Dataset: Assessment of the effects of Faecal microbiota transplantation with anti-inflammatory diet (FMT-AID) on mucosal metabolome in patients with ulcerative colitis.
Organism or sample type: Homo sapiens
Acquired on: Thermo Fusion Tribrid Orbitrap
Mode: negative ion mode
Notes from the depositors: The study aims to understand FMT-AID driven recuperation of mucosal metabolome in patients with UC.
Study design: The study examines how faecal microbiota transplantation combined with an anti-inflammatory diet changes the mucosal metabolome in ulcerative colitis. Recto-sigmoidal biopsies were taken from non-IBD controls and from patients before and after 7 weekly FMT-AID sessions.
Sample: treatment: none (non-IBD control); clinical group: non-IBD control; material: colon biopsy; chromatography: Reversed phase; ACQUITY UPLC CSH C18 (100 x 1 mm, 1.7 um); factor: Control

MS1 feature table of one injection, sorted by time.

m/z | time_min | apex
268.869 | 3.59 | 7.3e3
148.939 | 3.59 | 6.5e3
377.041 | 3.59 | 5.0e3
427.859 | 3.59 | 4.8e3
233.931 | 3.62 | 4.1e4
410.032 | 3.62 | 1.8e4
101.941 | 3.62 | 1.4e4
579.027 | 3.62 | 1.3e4
143.934 | 3.62 | 9.1e3
421.884 | 3.62 | 8.8e3
174.002 | 3.62 | 8.1e3
155.071 | 3.62 | 7.6e3
286.970 | 3.62 | 7.3e3
360.971 | 3.62 | 6.0e3
166.059 | 3.62 | 5.7e3
90.908 | 3.62 | 5.2e3
123.009 | 3.65 | 4.0e4
371.901 | 3.65 | 2.5e4
329.839 | 3.65 | 7.2e3
197.940 | 3.65 | 6.7e3
117.919 | 3.65 | 6.6e3
91.013 | 3.68 | 4.1e4
378.919 | 3.68 | 2.6e4
372.902 | 3.68 | 2.0e4
156.067 | 3.68 | 2.0e4
391.016 | 3.68 | 1.5e4
89.034 | 3.68 | 1.5e4
475.132 | 3.68 | 1.3e4
359.871 | 3.68 | 1.1e4
132.012 | 3.68 | 1.0e4
379.057 | 3.68 | 9.9e3
439.889 | 3.68 | 6.0e3
142.953 | 3.68 | 5.7e3
297.901 | 3.68 | 5.5e3
248.961 | 3.71 | 5.7e4
90.994 | 3.71 | 2.8e4
251.079 | 3.71 | 1.9e4
446.906 | 3.71 | 1.2e4
191.056 | 3.71 | 9.7e3
384.936 | 3.71 | 8.9e3
259.934 | 3.71 | 7.5e3
168.030 | 3.71 | 6.8e3
174.960 | 3.71 | 6.4e3
209.935 | 3.71 | 4.6e3
310.931 | 3.74 | 6.4e4
384.033 | 3.74 | 1.6e4
347.040 | 3.74 | 1.4e4
236.927 | 3.74 | 1.4e4
378.098 | 3.74 | 1.1e4
237.908 | 3.74 | 1.0e4
437.849 | 3.74 | 8.9e3
267.045 | 3.74 | 8.0e3
112.988 | 3.74 | 7.7e3
183.066 | 3.74 | 7.0e3
127.004 | 3.74 | 6.8e3
385.874 | 3.74 | 6.6e3
163.897 | 3.74 | 6.3e3
353.896 | 3.77 | 3.0e4
160.061 | 3.77 | 1.9e4
89.015 | 3.77 | 1.7e4
209.927 | 3.77 | 1.5e4
403.879 | 3.77 | 9.7e3
260.024 | 3.77 | 8.4e3
508.876 | 3.77 | 6.4e3
302.066 | 3.80 | 8.3e4
329.085 | 3.80 | 8.1e4
266.090 | 3.80 | 1.9e4
317.099 | 3.80 | 1.7e4
242.176 | 3.80 | 1.1e4
322.887 | 3.80 | 1.1e4
411.012 | 3.80 | 8.7e3
112.972 | 3.80 | 7.0e3
146.046 | 3.80 | 6.1e3
548.104 | 3.83 | 8.3e4
145.050 | 3.83 | 6.1e4
91.002 | 3.83 | 2.9e4
186.077 | 3.83 | 1.4e4
194.990 | 3.83 | 6.5e3
453.076 | 3.86 | 8.6e4
652.172 | 3.86 | 2.8e4
147.066 | 3.86 | 2.1e4
533.006 | 3.86 | 1.4e4
475.058 | 3.86 | 1.3e4
200.056 | 3.86 | 6.9e3
182.046 | 3.89 | 3.8e4
125.024 | 3.89 | 1.2e4
455.010 | 3.89 | 8.0e3
365.041 | 3.92 | 9.2e4
326.057 | 3.92 | 6.2e4
451.121 | 3.92 | 5.9e4
385.009 | 3.92 | 5.7e4
135.031 | 3.92 | 5.0e4
313.079 | 3.92 | 4.8e4
465.019 | 3.92 | 4.6e4
625.124 | 3.92 | 4.1e4
387.023 | 3.92 | 4.0e4
357.105 | 3.92 | 3.5e4
461.979 | 3.92 | 3.3e4
619.107 | 3.92 | 3.3e4
366.999 | 3.92 | 3.2e4
479.984 | 3.92 | 3.1e4
415.004 | 3.92 | 2.3e4
406.991 | 3.92 | 2.2e4
343.090 | 3.92 | 2.1e4
588.066 | 3.92 | 2.0e4
66.768 | 3.92 | 2.0e4
327.029 | 3.92 | 1.4e4
154.975 | 3.92 | 1.3e4
630.132 | 3.92 | 1.3e4
468.111 | 3.92 | 1.2e4
387.032 | 3.92 | 1.2e4
501.965 | 3.92 | 1.1e4
441.092 | 3.92 | 1.1e4
66.769 | 3.92 | 1.1e4
380.052 | 3.92 | 1.1e4
410.001 | 3.92 | 1.1e4
379.087 | 3.92 | 1.1e4
401.967 | 3.92 | 1.0e4
351.035 | 3.92 | 1.0e4
357.043 | 3.92 | 1.0e4
618.191 | 3.92 | 9.7e3
393.020 | 3.92 | 9.6e3
349.056 | 3.92 | 8.6e3
405.115 | 3.92 | 8.5e3
381.054 | 3.92 | 6.8e3
550.165 | 3.95 | 8.4e4
350.072 | 3.95 | 7.7e4
627.086 | 3.95 | 7.5e4
328.090 | 3.95 | 6.8e4
399.116 | 3.95 | 5.8e4
365.051 | 3.95 | 4.8e4
267.026 | 3.95 | 4.7e4
313.040 | 3.95 | 4.3e4
325.032 | 3.95 | 4.2e4
173.539 | 3.95 | 3.6e4
87.045 | 3.95 | 2.8e4
572.147 | 3.95 | 2.6e4
267.085 | 3.95 | 2.4e4
352.051 | 3.95 | 2.4e4
614.137 | 3.95 | 2.1e4
596.171 | 3.95 | 2.0e4
318.061 | 3.95 | 2.0e4
345.080 | 3.95 | 1.5e4
428.088 | 3.95 | 1.4e4
267.087 | 3.95 | 1.2e4
336.058 | 3.95 | 1.2e4
687.095 | 3.95 | 1.2e4
427.007 | 3.95 | 1.1e4
541.954 | 3.95 | 1.0e4
283.082 | 3.95 | 9.9e3
649.068 | 3.95 | 8.4e3
293.070 | 3.95 | 7.0e3
471.036 | 3.98 | 2.6e4
421.098 | 3.98 | 2.0e4
390.098 | 3.98 | 1.7e4
214.987 | 3.98 | 1.7e4
221.005 | 3.98 | 1.5e4
418.060 | 3.98 | 1.2e4
275.957 | 3.98 | 1.1e4
465.174 | 3.98 | 1.1e4
347.053 | 3.98 | 1.0e4
529.966 | 3.98 | 9.2e3
211.001 | 3.98 | 8.7e3
306.077 | 3.98 | 8.2e3
199.022 | 4.01 | 4.3e4
235.082 | 4.01 | 4.1e4
547.120 | 4.01 | 1.3e4
195.989 | 4.01 | 7.1e3
482.031 | 4.01 | 5.3e3
160.007 | 4.04 | 5.0e4
197.058 | 4.04 | 3.6e4
414.044 | 4.04 | 3.5e4
126.031 | 4.04 | 2.8e4
227.995 | 4.04 | 1.0e4
476.014 | 4.04 | 6.4e3
447.119 | 4.07 | 8.2e4
91.013 | 4.07 | 4.2e4
399.200 | 4.07 | 1.2e4
469.101 | 4.07 | 1.1e4
421.884 | 4.07 | 8.5e3
173.007 | 4.07 | 7.5e3
277.877 | 4.07 | 6.7e3
201.906 | 4.07 | 5.4e3
232.058 | 4.10 | 6.6e4
497.114 | 4.10 | 5.4e4
388.065 | 4.10 | 4.6e4
261.978 | 4.10 | 3.0e4
486.221 | 4.10 | 2.9e4
222.029 | 4.10 | 2.8e4
146.923 | 4.10 | 2.7e4
186.052 | 4.10 | 1.6e4
465.103 | 4.10 | 1.6e4
266.090 | 4.10 | 1.5e4
270.073 | 4.10 | 1.2e4
437.849 | 4.10 | 1.0e4
400.111 | 4.10 | 8.2e3
418.980 | 4.10 | 7.0e3
311.834 | 4.10 | 5.9e3
197.940 | 4.10 | 5.3e3
475.132 | 4.13 | 5.6e4
